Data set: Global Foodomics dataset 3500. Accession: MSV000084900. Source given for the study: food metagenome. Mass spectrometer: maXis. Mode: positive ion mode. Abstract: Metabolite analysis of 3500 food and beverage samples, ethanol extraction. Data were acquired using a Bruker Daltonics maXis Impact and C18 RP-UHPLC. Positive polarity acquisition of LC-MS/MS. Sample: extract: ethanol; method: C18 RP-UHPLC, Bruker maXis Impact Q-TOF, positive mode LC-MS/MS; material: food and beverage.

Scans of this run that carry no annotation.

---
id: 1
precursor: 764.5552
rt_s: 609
ions:
  - [762.605, 7]
  - [623.493, 8]
  - [622.491, 14]
  - [621.491, 42]
  - [578.513, 4]
  - [577.517, 10]
  - [185.075, 9]
  - [184.074, 100]
  - [175.134, 4]
  - [108.087, 6]

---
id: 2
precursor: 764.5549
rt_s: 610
ions:
  - [762.602, 7]
  - [622.490, 13]
  - [621.487, 24]
  - [578.527, 6]
  - [577.521, 11]
  - [185.076, 8]
  - [184.074, 100]
  - [175.135, 5]
  - [117.091, 5]
  - [108.087, 3]

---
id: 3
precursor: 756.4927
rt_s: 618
ions:
  - [756.492, 100]
  - [754.522, 2]
  - [753.518, 3]
  - [734.490, 3]
  - [733.995, 5]
  - [733.480, 4]
  - [617.551, 3]
  - [367.323, 2]
  - [185.075, 2]
  - [184.074, 52]

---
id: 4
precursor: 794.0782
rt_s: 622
ions:
  - [655.568, 12]
  - [487.285, 7]
  - [408.320, 6]
  - [407.317, 22]
  - [405.295, 5]
  - [390.277, 5]
  - [333.276, 5]
  - [185.076, 10]
  - [184.074, 100]
  - [175.135, 5]

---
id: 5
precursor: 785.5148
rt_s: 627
ions:
  - [785.511, 46]
  - [185.078, 5]
  - [184.074, 100]

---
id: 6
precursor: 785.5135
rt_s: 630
ions:
  - [785.513, 35]
  - [783.578, 2]
  - [782.571, 6]
  - [723.496, 3]
  - [599.498, 4]
  - [577.522, 2]
  - [185.077, 5]
  - [184.074, 100]
  - [146.983, 4]

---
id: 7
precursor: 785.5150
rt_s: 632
ions:
  - [785.513, 18]
  - [783.572, 5]
  - [782.571, 7]
  - [723.492, 4]
  - [600.506, 2]
  - [599.505, 3]
  - [577.517, 2]
  - [185.076, 5]
  - [184.074, 100]
  - [146.982, 6]

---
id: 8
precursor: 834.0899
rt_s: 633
ions:
  - [679.458, 22]
  - [621.420, 38]
  - [563.379, 38]
  - [505.339, 37]
  - [447.295, 34]
  - [389.252, 29]
  - [186.127, 23]
  - [184.074, 100]
  - [175.132, 27]
  - [117.091, 23]

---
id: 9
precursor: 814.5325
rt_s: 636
ions:
  - [814.533, 60]
  - [185.078, 6]
  - [184.073, 100]

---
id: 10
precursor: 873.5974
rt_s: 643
ions:
  - [873.600, 100]
  - [871.720, 3]
  - [870.716, 4]
  - [869.720, 5]
  - [853.579, 2]
  - [601.515, 2]
  - [575.504, 2]
  - [505.334, 2]
  - [389.254, 2]
  - [184.076, 4]

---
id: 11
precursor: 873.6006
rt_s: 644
ions:
  - [873.602, 100]
  - [871.722, 2]
  - [870.727, 3]
  - [869.719, 4]
  - [679.461, 2]
  - [563.376, 2]
  - [447.292, 2]
  - [186.119, 2]
  - [184.076, 3]
  - [157.103, 2]

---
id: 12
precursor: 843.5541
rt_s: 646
ions:
  - [843.554, 100]
  - [841.574, 2]
  - [820.552, 2]
  - [765.497, 2]
  - [707.446, 1]
  - [591.372, 2]
  - [533.330, 2]
  - [417.243, 2]
  - [184.073, 5]
  - [87.045, 2]

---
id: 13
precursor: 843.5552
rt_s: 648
ions:
  - [843.556, 100]
  - [841.080, 2]
  - [821.055, 3]
  - [765.509, 2]
  - [707.463, 2]
  - [591.373, 3]
  - [533.336, 2]
  - [475.290, 2]
  - [417.247, 2]
  - [184.075, 2]

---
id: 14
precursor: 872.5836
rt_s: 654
ions:
  - [872.576, 100]
  - [870.730, 3]
  - [869.721, 8]
  - [850.087, 2]
  - [649.408, 2]
  - [591.371, 2]
  - [475.294, 3]
  - [417.247, 3]
  - [200.119, 2]
  - [184.076, 3]

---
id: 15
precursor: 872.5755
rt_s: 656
ions:
  - [872.576, 100]
  - [870.721, 3]
  - [869.718, 4]
  - [765.486, 2]
  - [707.449, 2]
  - [649.417, 2]
  - [591.373, 3]
  - [475.283, 3]
  - [417.248, 2]
  - [87.045, 2]

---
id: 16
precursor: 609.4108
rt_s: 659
ions:
  - [609.414, 100]
  - [299.306, 5]
  - [282.281, 6]
  - [280.267, 10]

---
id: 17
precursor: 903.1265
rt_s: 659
ions:
  - [903.124, 100]
  - [901.617, 6]
  - [900.661, 2]
  - [621.419, 2]
  - [600.504, 1]
  - [599.505, 2]
  - [573.485, 2]
  - [549.484, 2]
  - [505.335, 1]
  - [447.282, 2]

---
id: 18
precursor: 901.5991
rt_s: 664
ions:
  - [901.596, 100]
  - [899.611, 2]
  - [649.416, 3]
  - [577.518, 2]
  - [573.496, 2]
  - [549.491, 3]
  - [533.327, 4]
  - [475.288, 2]
  - [417.241, 2]
  - [184.077, 2]

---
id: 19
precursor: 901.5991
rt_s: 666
ions:
  - [901.597, 100]
  - [899.625, 2]
  - [823.540, 2]
  - [765.503, 2]
  - [737.504, 2]
  - [707.453, 2]
  - [591.373, 3]
  - [533.329, 3]
  - [417.244, 2]
  - [87.045, 2]

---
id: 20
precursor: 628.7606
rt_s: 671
ions:
  - [628.758, 100]
  - [625.304, 3]
  - [563.387, 3]
  - [447.282, 4]
  - [438.285, 4]

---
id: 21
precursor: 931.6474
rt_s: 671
ions:
  - [931.644, 100]
  - [853.586, 2]
  - [795.541, 3]
  - [738.514, 2]
  - [737.496, 3]
  - [621.413, 3]
  - [599.509, 2]
  - [577.529, 2]
  - [563.383, 2]
  - [186.124, 2]

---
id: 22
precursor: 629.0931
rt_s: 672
ions:
  - [629.094, 100]
  - [626.309, 3]
  - [525.356, 2]
  - [447.300, 2]

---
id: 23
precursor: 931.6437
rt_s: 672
ions:
  - [931.642, 100]
  - [853.588, 2]
  - [599.501, 3]
  - [447.292, 2]
  - [302.711, 2]
  - [233.177, 2]
  - [99.079, 2]

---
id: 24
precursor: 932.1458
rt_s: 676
ions:
  - [932.143, 61]
  - [930.617, 100]
  - [649.411, 2]
  - [87.045, 2]

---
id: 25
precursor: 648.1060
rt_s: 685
ions:
  - [648.105, 100]
  - [380.249, 3]
  - [264.270, 12]

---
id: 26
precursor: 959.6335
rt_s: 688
ions:
  - [959.637, 100]
  - [957.659, 2]
  - [957.169, 2]
  - [591.378, 2]
  - [533.330, 2]
  - [475.289, 2]
  - [417.249, 1]
  - [229.142, 2]
  - [206.141, 2]
  - [99.082, 2]

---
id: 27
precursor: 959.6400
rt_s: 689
ions:
  - [959.642, 100]
  - [957.665, 2]
  - [957.172, 2]
  - [881.569, 2]
  - [707.459, 2]
  - [649.421, 3]
  - [591.385, 3]
  - [533.331, 2]
  - [171.100, 2]
  - [87.045, 3]

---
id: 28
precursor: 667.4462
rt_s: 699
ions:
  - [667.446, 100]
  - [664.502, 5]

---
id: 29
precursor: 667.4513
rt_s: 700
ions:
  - [667.448, 100]
  - [664.489, 3]
  - [651.441, 4]
  - [447.288, 4]
  - [417.255, 3]
  - [380.247, 3]

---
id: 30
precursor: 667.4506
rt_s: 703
ions:
  - [667.452, 100]
  - [665.526, 2]
  - [652.439, 1]
  - [651.757, 2]
  - [651.439, 2]
  - [389.254, 2]

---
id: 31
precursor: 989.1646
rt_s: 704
ions:
  - [989.160, 100]
  - [737.507, 3]
  - [233.190, 4]
  - [206.141, 4]

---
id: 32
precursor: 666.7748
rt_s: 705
ions:
  - [666.771, 100]
  - [651.783, 9]
  - [505.332, 13]
  - [438.284, 11]

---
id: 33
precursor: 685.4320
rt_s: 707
ions:
  - [685.437, 100]
  - [683.409, 2]

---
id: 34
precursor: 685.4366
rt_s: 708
ions:
  - [685.437, 100]

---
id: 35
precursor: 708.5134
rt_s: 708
ions:
  - [665.460, 10]
  - [664.456, 52]
  - [663.455, 92]
  - [609.399, 14]
  - [608.394, 49]
  - [607.394, 100]
  - [552.331, 33]
  - [551.329, 94]
  - [496.271, 24]
  - [495.267, 66]

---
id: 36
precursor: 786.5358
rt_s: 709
ions:
  - [664.458, 13]
  - [663.454, 19]
  - [608.396, 10]
  - [607.393, 20]
  - [551.333, 16]
  - [495.266, 11]
  - [184.072, 5]
  - [125.083, 35]
  - [124.087, 100]
  - [123.091, 17]

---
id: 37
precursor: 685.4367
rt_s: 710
ions:
  - [685.437, 100]

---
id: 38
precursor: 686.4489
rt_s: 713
ions:
  - [686.449, 100]
  - [683.435, 7]
  - [683.375, 5]

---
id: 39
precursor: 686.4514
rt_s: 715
ions:
  - [686.452, 100]
  - [684.444, 3]
  - [683.431, 4]
  - [671.460, 3]
  - [671.115, 4]
  - [670.788, 8]

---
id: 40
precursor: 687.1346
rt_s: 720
ions:
  - [687.134, 100]
  - [685.435, 18]
  - [671.114, 2]
  - [616.500, 6]
  - [615.499, 5]
  - [563.377, 2]
  - [409.268, 2]

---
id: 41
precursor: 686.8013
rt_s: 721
ions:
  - [686.801, 100]
  - [683.434, 2]
  - [679.472, 2]
  - [615.504, 2]
  - [467.302, 2]
  - [389.255, 2]

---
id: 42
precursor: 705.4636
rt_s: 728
ions:
  - [705.465, 100]
  - [690.127, 9]
  - [686.801, 10]

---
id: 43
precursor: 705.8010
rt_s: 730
ions:
  - [705.799, 100]
  - [690.462, 5]
  - [641.499, 5]
  - [607.380, 4]

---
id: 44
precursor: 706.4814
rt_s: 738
ions:
  - [706.482, 100]
  - [690.139, 3]

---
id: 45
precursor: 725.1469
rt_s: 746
ions:
  - [725.143, 100]
  - [721.477, 6]
  - [685.436, 13]
  - [475.305, 6]

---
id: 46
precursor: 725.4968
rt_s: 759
ions:
  - [725.493, 100]
  - [685.427, 7]
